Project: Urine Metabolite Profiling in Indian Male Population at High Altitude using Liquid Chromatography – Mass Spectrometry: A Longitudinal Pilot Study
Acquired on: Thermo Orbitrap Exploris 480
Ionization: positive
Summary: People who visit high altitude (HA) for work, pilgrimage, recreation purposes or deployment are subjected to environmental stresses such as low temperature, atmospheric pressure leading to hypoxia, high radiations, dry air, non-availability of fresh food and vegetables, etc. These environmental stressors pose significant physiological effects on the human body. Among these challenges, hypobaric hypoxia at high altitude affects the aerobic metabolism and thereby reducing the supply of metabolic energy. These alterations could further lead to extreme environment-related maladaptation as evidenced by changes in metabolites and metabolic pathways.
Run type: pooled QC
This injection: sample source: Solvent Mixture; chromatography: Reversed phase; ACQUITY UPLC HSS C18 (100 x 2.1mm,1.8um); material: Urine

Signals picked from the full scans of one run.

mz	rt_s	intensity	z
358.144	295	6.2e6	-
453.162	295	4.7e6	-
325.151	295	3.6e6	-
305.186	295	3.5e6	-
269.059	295	2.2e6	-
165.139	295	2.1e6	-
314.181	296	9.5e6	-
328.103	296	7.9e6	1
297.155	296	6.8e6	-
166.032	296	5.2e6	-
319.137	296	5.2e6	-
225.070	296	4.4e6	-
438.097	296	3.3e6	-
140.017	296	2.9e6	-
167.155	296	2.5e6	-
342.213	296	2.5e6	-
351.042	296	2.4e6	-
196.061	296	2.2e6	-
253.064	296	2.1e6	-
434.167	296	2.1e6	-
318.203	296	1.9e6	-
146.060	297	1.9e7	1
441.151	297	9.8e6	1
502.129	297	9.3e6	-
197.129	297	6.5e6	-
190.098	297	5.3e6	-
295.166	297	3.5e6	-
360.202	297	3.5e6	-
342.239	297	3.0e6	-
309.109	297	2.7e6	-
391.162	297	2.5e6	-
171.102	297	2.3e6	-
388.124	297	2.3e6	-
177.055	297	1.9e6	-
327.051	298	1.4e7	1
346.223	298	1.2e7	1
304.176	298	1.2e7	-
233.129	298	1.0e7	1
266.114	298	5.1e6	-
311.070	298	4.8e6	-
249.087	298	3.9e6	-
227.103	298	3.6e6	-
248.142	298	3.6e6	-
210.113	298	3.5e6	-
286.140	298	3.3e6	-
153.091	298	3.0e6	-
199.097	298	2.4e6	-
253.165	298	2.3e6	-
230.103	298	2.3e6	-
131.045	298	2.2e6	-
164.020	298	2.2e6	-
257.186	299	1.5e7	-
670.217	299	6.2e6	-
166.123	299	4.0e6	-
170.060	299	4.0e6	-
380.192	299	3.1e6	-
226.372	299	2.4e6	-
382.162	299	2.1e6	-
480.154	300	1.3e7	1
326.088	300	1.0e7	-
330.119	300	5.4e6	-
232.118	300	4.8e6	-
291.171	300	3.3e6	-
420.187	300	2.4e6	-
278.106	300	2.3e6	-
328.176	300	2.2e6	-
338.127	300	2.0e6	-
409.234	301	1.5e7	1
333.116	301	9.2e6	-
356.192	301	6.5e6	-
259.166	301	6.1e6	-
251.139	301	6.0e6	-
300.145	301	5.0e6	-
576.130	301	4.8e6	1
318.101	301	2.5e6	-
334.114	301	2.4e6	-
312.181	301	2.2e6	-
438.198	301	2.1e6	-
303.101	301	2.1e6	-
366.140	302	1.2e7	1
328.161	302	1.0e7	-
411.250	302	1.0e7	1
202.048	302	8.1e6	-
282.145	302	6.4e6	-
283.129	302	6.4e6	-
254.103	302	4.6e6	-
173.081	302	3.5e6	-
303.156	302	3.3e6	-
396.187	302	3.1e6	-
179.074	302	2.9e6	-
217.107	302	2.9e6	-
242.049	302	2.5e6	-
376.125	302	2.4e6	-
209.129	302	2.4e6	-
155.070	302	2.2e6	-
273.127	302	2.2e6	-
591.094	302	2.2e6	-
413.044	302	2.2e6	-
419.156	302	2.1e6	-
118.065	303	1.9e7	1
